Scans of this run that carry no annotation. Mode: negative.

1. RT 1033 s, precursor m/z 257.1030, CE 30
    161.8933 / 999

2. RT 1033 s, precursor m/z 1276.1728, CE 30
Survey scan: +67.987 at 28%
    622.5771 / 999
    623.5795 / 192
    391.9899 / 32
    198.5162 / 31

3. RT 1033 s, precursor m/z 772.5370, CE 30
    281.2487 / 999
    311.2955 / 344
    148.9524 / 279
    295.2642 / 69
    253.2172 / 54
    267.2320 / 48
    508.3405 / 44
    282.2510 / 42
    140.0119 / 35

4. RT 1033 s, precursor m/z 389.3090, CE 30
    59.0138 / 999
    182.1425 / 75
    89.6017 / 69
    110.5201 / 68
    64.5900 / 63
    199.3890 / 61
    110.3803 / 60
    164.7720 / 58

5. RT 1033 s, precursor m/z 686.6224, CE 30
    626.5958 / 999
    625.5906 / 153
    624.5837 / 117
    383.3692 / 99
    396.3758 / 67
    384.3760 / 61
    382.3667 / 59
    253.2186 / 54
    395.3715 / 53
    254.2200 / 50
    627.5934 / 45
    340.3303 / 36
    590.5763 / 34
    339.3345 / 33

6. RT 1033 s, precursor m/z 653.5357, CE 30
    593.5709 / 999
    592.5681 / 163
    350.3429 / 141
    351.3461 / 130
    563.5602 / 110
    365.3623 / 67
    594.5733 / 58
    223.2065 / 57
    561.5438 / 57
    364.3589 / 57
    249.2222 / 41
    545.5519 / 38
    307.3005 / 32

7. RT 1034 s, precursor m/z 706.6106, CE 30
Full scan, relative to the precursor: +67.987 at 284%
    83.0249 / 999
    112.9862 / 122
    234.1235 / 44
    84.2314 / 42
    133.4114 / 39
    81.4052 / 34

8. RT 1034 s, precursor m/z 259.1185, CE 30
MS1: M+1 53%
    59.0140 / 999
    259.1190 / 799
    87.0088 / 689
    51.9573 / 582
    114.1311 / 572
    67.9156 / 562
    252.1620 / 477
    102.8484 / 473

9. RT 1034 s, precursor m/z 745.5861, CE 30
    121.0294 / 999
    623.5816 / 673
    281.2486 / 330
    282.2521 / 323
    122.0331 / 187
    622.5790 / 161
    283.2560 / 134
    745.5938 / 111
    296.2693 / 64
    624.5845 / 51
    297.2718 / 47
    295.2660 / 40
    575.5624 / 34
    284.2614 / 33
    381.3571 / 32
    480.3442 / 30

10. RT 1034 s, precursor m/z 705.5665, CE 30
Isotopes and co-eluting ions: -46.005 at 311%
    83.0248 / 999
    623.5852 / 242
    80.9169 / 220
    267.2337 / 183
    647.3157 / 141
    468.2890 / 133
    352.3144 / 116

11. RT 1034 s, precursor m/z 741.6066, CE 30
    281.2486 / 999
    295.2642 / 256
    478.3307 / 94
    460.3205 / 41

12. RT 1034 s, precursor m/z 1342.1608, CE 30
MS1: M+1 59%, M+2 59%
    269.2486 / 999
    718.5783 / 548
    466.3330 / 84
    719.5876 / 68
    270.2524 / 49
    932.7649 / 38
    166.0742 / 35

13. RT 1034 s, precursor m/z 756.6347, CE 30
    295.2643 / 999
    478.3299 / 85
    296.2686 / 81
    307.2637 / 70
    133.0508 / 59
    460.3206 / 35

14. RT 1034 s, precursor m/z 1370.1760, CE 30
    281.2477 / 999
    282.2518 / 842
    745.5947 / 461
    744.5836 / 368
    283.2606 / 235
    295.2648 / 224
    743.5834 / 180
    700.5478 / 163
    746.5866 / 151
    609.8533 / 142
    167.0863 / 124
    158.1360 / 123

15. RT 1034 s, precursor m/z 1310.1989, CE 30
    624.5879 / 999
    623.5837 / 948
    625.5901 / 787
    622.5785 / 540
    626.5980 / 264
    895.3798 / 167
    820.2328 / 162
    803.0479 / 158
    188.8871 / 144
    148.0859 / 130

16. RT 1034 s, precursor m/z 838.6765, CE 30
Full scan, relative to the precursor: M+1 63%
    215.0925 / 999
    295.2648 / 170
    622.5775 / 164
    171.1029 / 123
    215.0555 / 82
    756.5954 / 60
    216.0951 / 59
    551.4698 / 54
    769.3859 / 46

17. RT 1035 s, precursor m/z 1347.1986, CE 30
    723.6138 / 999
    681.6032 / 501
    724.6175 / 147
    663.5922 / 138
    622.5778 / 113
    682.6083 / 73

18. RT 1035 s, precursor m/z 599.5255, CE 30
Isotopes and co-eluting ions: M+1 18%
    341.9760 / 999
    115.3180 / 980
    143.0682 / 829

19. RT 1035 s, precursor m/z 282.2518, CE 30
    282.2516 / 999
    116.6365 / 82
    104.3604 / 82
    70.9629 / 81
    51.9333 / 79

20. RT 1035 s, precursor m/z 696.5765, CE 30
    547.8835 / 999
    447.4255 / 839

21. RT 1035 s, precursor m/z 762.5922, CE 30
    139.0071 / 999
    96.9603 / 98
    140.5913 / 76
    361.3190 / 69

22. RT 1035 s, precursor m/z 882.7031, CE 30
    259.1183 / 999
    259.0833 / 189
    588.3638 / 68
    749.4415 / 61

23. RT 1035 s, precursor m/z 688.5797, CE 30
    147.1194 / 999
    189.3136 / 990
    287.7383 / 909
    253.0000 / 810
    137.7933 / 745

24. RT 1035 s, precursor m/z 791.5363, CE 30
    731.5125 / 999
    701.5109 / 418
    659.4887 / 239
    732.5209 / 217
    699.4848 / 187
    553.2949 / 120
    285.8550 / 107
    257.3248 / 107

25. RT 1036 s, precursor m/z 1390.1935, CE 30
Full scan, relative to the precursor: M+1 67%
    1348.3732 / 999
    1188.3351 / 980
    1039.3022 / 955
    1260.2310 / 946
    1374.8336 / 945
    745.1576 / 924
    378.8304 / 913
    368.4445 / 887
    765.4678 / 878
    744.6099 / 833
    1352.0934 / 832
    488.5409 / 814
    713.9411 / 799
    227.8744 / 796
    780.2526 / 795
    679.7858 / 795
    435.0556 / 793
    873.9332 / 786
    551.5122 / 783
    654.2111 / 772
    249.0370 / 764
    981.3609 / 756

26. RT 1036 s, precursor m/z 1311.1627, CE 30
    459.8486 / 999
    1015.2880 / 996
    179.8739 / 940

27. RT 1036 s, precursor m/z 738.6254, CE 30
    112.9854 / 999
    678.5048 / 310
    622.5764 / 98
    113.9893 / 91
    455.2887 / 90
    115.0403 / 87
    452.2684 / 72
    679.4919 / 71
    513.8130 / 66
    297.2583 / 65
    309.9229 / 62
    102.9636 / 54

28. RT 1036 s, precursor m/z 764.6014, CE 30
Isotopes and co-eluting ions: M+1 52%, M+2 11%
    141.0168 / 999
    622.5765 / 40

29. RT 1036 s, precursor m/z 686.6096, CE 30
    626.5933 / 999
    625.5903 / 277
    624.5846 / 118
    383.3720 / 82
    384.3772 / 75
    253.2188 / 63
    382.3643 / 61
    340.3353 / 56
    91.1079 / 51

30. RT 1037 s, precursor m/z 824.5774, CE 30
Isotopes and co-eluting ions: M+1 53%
    281.2486 / 999
    742.5756 / 330
    295.2640 / 304
    201.0771 / 234
    478.3315 / 63
    303.2332 / 62
    743.5849 / 60
    201.1129 / 59
    282.2529 / 58
    304.2369 / 51

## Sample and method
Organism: Caenorhabditis elegans
Instrument: Thermo Orbitrap ID-X Tribrid
Preparation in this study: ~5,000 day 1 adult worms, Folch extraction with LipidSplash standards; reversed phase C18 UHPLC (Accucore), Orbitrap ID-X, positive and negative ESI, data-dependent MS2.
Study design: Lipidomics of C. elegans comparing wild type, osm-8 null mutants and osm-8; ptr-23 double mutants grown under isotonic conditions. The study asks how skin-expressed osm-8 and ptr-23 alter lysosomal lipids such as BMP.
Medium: NGM plates with OP50, 51 mM NaCl
Material: whole worms (day 1 adults)
Genotype: wild type
Method: negative mode lipidomics, C18
Time: day 1 adult
Dataset: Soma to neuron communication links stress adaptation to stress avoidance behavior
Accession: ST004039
